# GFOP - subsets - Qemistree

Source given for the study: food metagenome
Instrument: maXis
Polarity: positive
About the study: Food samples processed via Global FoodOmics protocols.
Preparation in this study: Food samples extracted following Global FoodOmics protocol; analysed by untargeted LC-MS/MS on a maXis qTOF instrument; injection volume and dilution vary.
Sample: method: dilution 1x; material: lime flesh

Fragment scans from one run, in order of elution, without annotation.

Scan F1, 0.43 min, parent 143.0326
mz;RA
68.999;100
113.028;83
84.082;41
112.020;38
126.035;21
70.067;14

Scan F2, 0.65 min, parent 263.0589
mz;RA
114.007;100
140.003;59
126.006;35
154.019;33
105.002;28
182.032;24
208.996;23
190.985;23
128.023;19
168.018;18
100.009;14
237.026;13
154.005;13
95.997;11
149.009;11
158.996;11
177.003;10
117.000;9
172.974;9
163.007;8
126.969;8
177.023;8
119.001;7
144.978;7
91.005;7
130.996;7
191.036;6
82.000;5

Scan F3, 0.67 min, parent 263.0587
mz;RA
114.007;100
140.003;53
105.001;34
154.020;30
126.007;23
208.996;22
190.987;20
91.004;19
128.022;17
127.014;11
100.009;11
149.009;10
117.001;10
237.026;10
172.976;10
128.986;10
219.015;9
182.033;9
144.979;9
123.010;8
177.006;8
173.011;8
126.971;8
95.996;7
163.025;7
162.991;7
146.996;6
100.994;6

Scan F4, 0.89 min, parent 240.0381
mz;RA
139.002;100
111.007;34
129.018;21
157.048;19
157.011;13
68.998;8
120.008;8
133.051;7
168.977;5
107.017;5
177.007;5
115.037;5
115.005;4
140.006;4
186.991;4
143.006;4

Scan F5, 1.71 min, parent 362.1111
mz;RA
131.048;100
163.074;18
103.054;13
219.016;10
132.049;9
237.025;5
163.039;5
201.008;4
85.028;3
170.995;3

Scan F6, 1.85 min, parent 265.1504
mz;RA
177.053;100
145.027;95
149.059;22
117.033;17
178.057;10
146.031;8
134.034;4
118.036;3
89.037;3
119.085;3
159.113;2

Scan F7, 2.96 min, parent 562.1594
mz;RA
161.059;100
193.085;61
133.065;14
194.089;10
162.062;10
105.069;7

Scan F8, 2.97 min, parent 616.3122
mz;RA
540.007;100
558.012;59
477.988;48
173.092;43
455.987;39
413.970;32
393.965;30
186.121;29
475.990;28
201.084;26
420.206;25
183.071;20
415.970;19
235.095;19
353.948;17

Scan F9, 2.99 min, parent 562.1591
mz;RA
161.058;100
193.084;62
133.063;15
162.062;8
194.088;7
105.068;3

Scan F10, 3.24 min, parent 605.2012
mz;RA
161.058;100
193.084;63
251.068;39
162.062;11
133.064;10
194.087;10
122.025;6
563.194;5
443.145;5
252.072;4
127.037;3
431.149;3
130.048;2
105.067;2

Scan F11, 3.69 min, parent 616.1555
mz;RA
289.070;100
331.099;29
462.098;24
290.073;23
153.017;19
363.036;11
483.113;10
489.070;9
85.028;7
345.029;7
381.046;7
317.049;7
129.052;7
245.039;7
507.080;6
540.010;6
405.049;6
318.066;6
311.047;5
327.071;5
394.074;4
473.104;4
147.066;4
219.015;4
163.038;4
321.042;3
158.995;3
575.234;3

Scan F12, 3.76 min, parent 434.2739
mz;RA
313.069;100
283.059;88
337.070;29
314.072;29
309.075;21
323.091;18
379.081;17
284.063;17
349.071;14
397.090;12
361.069;11
295.061;9
188.070;7
338.072;7
367.079;6
86.097;6
333.076;6
351.088;6
380.085;5
309.039;5
324.091;5
267.062;4
310.076;4
297.077;4
281.078;4
398.099;4
271.053;4
308.062;3
